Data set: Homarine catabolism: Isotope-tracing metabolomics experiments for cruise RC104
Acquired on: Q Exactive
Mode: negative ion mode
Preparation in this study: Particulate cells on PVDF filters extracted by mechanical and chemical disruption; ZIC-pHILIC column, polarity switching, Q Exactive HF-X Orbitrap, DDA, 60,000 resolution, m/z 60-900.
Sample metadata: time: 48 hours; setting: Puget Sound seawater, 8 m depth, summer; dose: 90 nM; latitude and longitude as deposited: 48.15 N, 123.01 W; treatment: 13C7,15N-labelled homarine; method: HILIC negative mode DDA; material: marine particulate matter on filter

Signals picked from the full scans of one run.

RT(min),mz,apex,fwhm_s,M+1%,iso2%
7.99,159.0288,4.9e4,29,-,-
7.99,198.0779,3.3e4,18,-,-
7.99,212.8760,2.0e4,17,-,-
7.99,190.0724,1.9e4,17,-,-
8.02,150.0161,2.6e4,25,-,-
8.02,61.0258,1.9e4,47,-,-
8.02,157.0106,1.8e4,9,-,-
8.02,212.0267,1.8e4,12,-,-
8.02,135.0347,1.4e4,26,-,-
8.04,170.9959,5.4e4,20,-,-
8.04,61.0360,3.9e4,22,-,-
8.04,79.9560,2.2e4,22,-,-
8.04,144.9566,1.3e4,18,-,-
8.08,131.0350,1.1e5,4,-,-
8.08,130.0398,1.1e5,9,-,-
8.08,163.0615,6.9e4,10,-,-
8.08,90.0084,4.9e4,13,-,-
8.08,162.0662,4.5e4,12,-,-
8.08,172.0619,3.7e4,17,-,-
8.08,177.0772,3.5e4,9,-,-
8.08,189.0773,3.3e4,14,-,-
8.08,266.0892,2.4e4,10,-,-
8.08,135.0664,2.2e4,27,-,-
8.08,225.0886,1.9e4,15,-,-
8.08,204.9630,1.8e4,21,-,-
8.08,164.0455,1.7e4,35,-,-
8.08,132.0191,1.3e4,19,-,-
8.08,157.0107,1.3e4,25,-,-
8.10,93.0332,8.6e4,37,-,-
8.10,209.9681,3.4e4,21,-,-
8.10,181.9579,1.4e4,49,-,-
8.10,144.0654,1.4e4,53,-,-
8.13,164.9703,3.1e4,20,-,-
8.13,61.0018,1.8e4,50,-,-
8.13,165.0771,1.8e4,14,-,-
8.14,159.0665,4.3e4,4,-,-
8.14,134.0712,2.9e4,18,-,-
8.14,107.0367,1.8e4,11,-,-
8.14,216.0883,1.5e4,17,-,-
8.16,141.0002,8.1e4,37,-,-
8.16,116.9272,4.0e4,79,-,-
8.16,61.0167,3.9e4,5,-,-
8.19,162.0411,2.0e4,12,-,-
8.19,160.9532,1.6e4,91,-,-
8.19,101.0343,1.6e4,89,-,-
8.21,96.9761,7.2e4,107,-,-
8.21,267.0733,2.9e4,21,-,-
8.21,109.0758,1.5e4,67,-,-
8.23,139.0153,4.5e4,13,-,-
8.23,61.0044,1.5e4,8,-,-
8.23,107.0594,1.4e4,11,-,-
8.26,148.0426,1.8e4,20,-,-
8.26,211.9113,1.5e4,21,-,-
8.26,212.2369,1.5e4,25,-,-
8.28,134.9594,3.3e4,74,-,-
8.28,164.0343,2.3e4,40,-,-
8.28,215.1280,1.5e4,21,-,-
8.30,61.1149,9.2e4,8,-,-
8.30,141.0002,6.7e4,17,-,-
8.30,212.8740,5.3e4,34,-,-
8.30,235.9531,2.2e4,53,-,-
8.30,168.0143,1.8e4,29,-,-
8.30,103.0387,1.4e4,36,-,-
8.30,228.9314,1.3e4,9,-,-
8.32,100.9448,1.7e4,21,-,-
8.32,185.0824,1.6e4,17,-,-
8.32,216.0758,1.4e4,12,-,-
8.32,225.0886,1.3e4,11,-,-
8.35,110.0428,2.3e4,11,-,-
8.35,117.0908,1.4e4,33,-,-
8.35,280.9053,1.4e4,17,-,-
8.35,156.0557,1.3e4,18,-,-
8.37,130.0398,5.4e4,17,-,-
8.39,61.1150,1.1e5,8,-,-
8.39,180.9572,8.5e4,53,-,-
8.39,211.2789,5.3e4,17,-,-
8.39,123.0188,1.8e4,14,-,-
8.39,158.0714,1.6e4,11,-,-
8.39,183.0668,1.6e4,16,-,-
8.39,161.0458,1.4e4,20,-,-
8.39,98.9324,1.4e4,11,-,-
8.43,136.0392,8.5e4,13,-,-
8.43,159.0665,5.5e4,17,-,-
8.43,108.0190,2.7e4,16,-,-
8.43,154.0499,2.3e4,12,-,-
8.43,174.0775,1.5e4,13,-,-
8.43,152.0455,1.5e4,48,-,-
8.43,173.0459,1.5e4,13,-,-
8.43,162.0775,1.4e4,13,-,-
8.43,117.0186,1.3e4,19,-,-
8.46,212.0264,1.4e4,17,-,-
8.48,114.9005,3.5e4,63,-,-
8.48,136.8619,3.1e4,24,-,-
8.48,90.0264,1.4e4,29,-,-
8.50,121.0282,3.4e4,27,-,-
8.50,141.9652,2.1e4,29,-,-
8.50,166.9564,1.6e4,24,-,-
8.52,156.9421,5.3e4,32,-,-
8.52,61.0168,3.5e4,12,-,-
8.52,212.1324,3.1e4,14,-,-
8.52,203.0819,2.3e4,32,-,-
8.52,206.0461,1.3e4,21,-,-
8.52,157.0105,1.3e4,17,-,-
8.54,76.9900,9.3e4,38,-,-
8.54,142.9620,2.4e4,44,-,-
8.57,105.9346,4.4e4,170,-,-
8.57,198.9553,3.6e4,40,-,-
8.57,238.9481,3.4e4,40,-,-
8.57,206.9518,1.9e4,24,-,-
8.57,182.9547,1.6e4,100,-,-
8.57,61.0014,1.4e4,16,-,-
8.59,174.9734,2.2e4,16,-,-
8.59,136.8619,2.0e4,7,-,-
8.59,116.8986,1.5e4,17,-,-
8.59,304.9200,1.5e4,16,-,-
8.59,108.0383,1.4e4,8,-,-
8.59,214.9330,1.4e4,19,-,-
8.63,242.0777,3.7e4,17,-,-
8.63,188.9535,1.6e4,35,-,-
8.63,227.2010,1.5e4,36,-,-
8.66,148.9607,5.8e4,40,-,-
8.66,172.9759,5.5e4,44,-,-
8.66,178.8145,4.7e4,15,-,-
8.66,176.8164,3.9e4,10,-,-
8.66,268.0708,2.1e4,24,-,-
8.66,155.9993,2.1e4,22,-,-
8.66,180.8124,1.5e4,11,-,-
8.68,145.0508,7.2e4,7,-,-
8.68,131.0351,4.4e4,7,-,-
8.68,160.8482,2.6e4,12,-,-
8.68,96.9835,2.5e4,41,-,-
8.68,256.9463,2.3e4,32,-,-
8.68,110.0428,1.9e4,6,-,-
8.68,116.0340,1.5e4,15,-,-
8.70,93.0332,8.7e4,80,-,-
8.70,190.9741,3.9e4,27,-,-
8.70,137.0344,3.3e4,27,-,-
8.70,173.9767,1.9e4,40,-,-
8.70,93.0445,1.7e4,17,-,-
8.75,158.8502,2.9e4,11,-,-
8.75,156.9384,1.9e4,89,-,-
8.75,200.9529,1.8e4,12,-,-
8.77,163.8955,9.9e4,9,-,-
8.77,165.8934,9.6e4,8,-,-
8.77,134.9807,4.7e4,40,-,-
8.77,133.9839,4.3e4,37,-,-
8.77,121.0282,2.2e4,23,-,-
8.77,171.8467,2.2e4,15,-,-
8.77,192.9716,2.0e4,20,-,-
8.79,141.0002,7.9e4,22,-,-
8.79,211.2785,4.7e4,8,-,-
8.79,106.9424,2.6e4,70,-,-
8.81,167.8505,5.6e4,54,-,-
8.81,252.8837,3.7e4,10,-,-
8.81,176.0919,3.0e4,20,-,-
8.83,212.0171,4.1e4,60,-,-
8.83,254.8816,3.5e4,12,-,-
8.83,277.7574,2.2e4,6,-,-
8.83,178.8989,1.3e4,9,-,-
8.86,131.0350,9.3e4,5,-,-
8.86,130.0398,9.3e4,5,-,-
8.86,150.0662,7.3e4,6,-,-
8.86,124.0503,6.2e4,7,-,-
8.86,122.0347,6.2e4,6,-,-
8.86,110.0347,5.0e4,9,-,-
8.86,162.0662,4.7e4,6,-,-
8.86,93.0081,4.1e4,8,-,-
8.86,108.0190,3.3e4,6,-,-
8.86,189.0773,3.0e4,9,-,-
8.86,354.8770,2.1e4,6,-,-
8.86,212.0251,2.1e4,25,-,-
8.86,94.0285,1.6e4,15,-,-
8.88,61.0165,4.4e4,18,-,-
8.88,101.0231,2.8e4,17,-,-
8.88,240.8149,2.0e4,10,-,-
8.88,165.0771,1.7e4,8,-,-
8.88,212.3618,1.6e4,9,-,-
8.90,218.8953,6.2e4,17,-,-
8.90,211.2788,5.7e4,7,-,-
8.90,356.8749,5.3e4,7,-,-
8.90,212.0176,4.3e4,30,-,-
8.90,123.6700,1.6e4,22,-,-
8.90,106.9795,1.5e4,12,-,-
8.92,468.8633,4.5e4,29,-,-
8.92,80.7276,2.4e4,25,-,-
8.94,175.0602,7.4e4,12,-,-
8.94,470.8612,6.2e4,11,-,-
8.94,300.6837,4.3e4,19,-,-
8.94,61.0137,3.1e4,39,-,-
8.94,101.0342,2.5e4,9,-,-
8.96,61.0168,1.1e5,7,-,-
8.96,207.8981,6.7e4,29,-,-
8.96,61.0356,3.9e4,52,-,-
8.98,131.0351,1.0e5,13,-,-
8.98,118.0398,9.9e4,13,-,-
8.98,122.0347,9.4e4,5,-,-
8.98,158.0072,6.4e4,299,-,-
8.98,330.8844,4.4e4,25,-,-
8.98,202.8200,4.1e4,40,-,-
8.98,144.9203,3.7e4,50,-,-
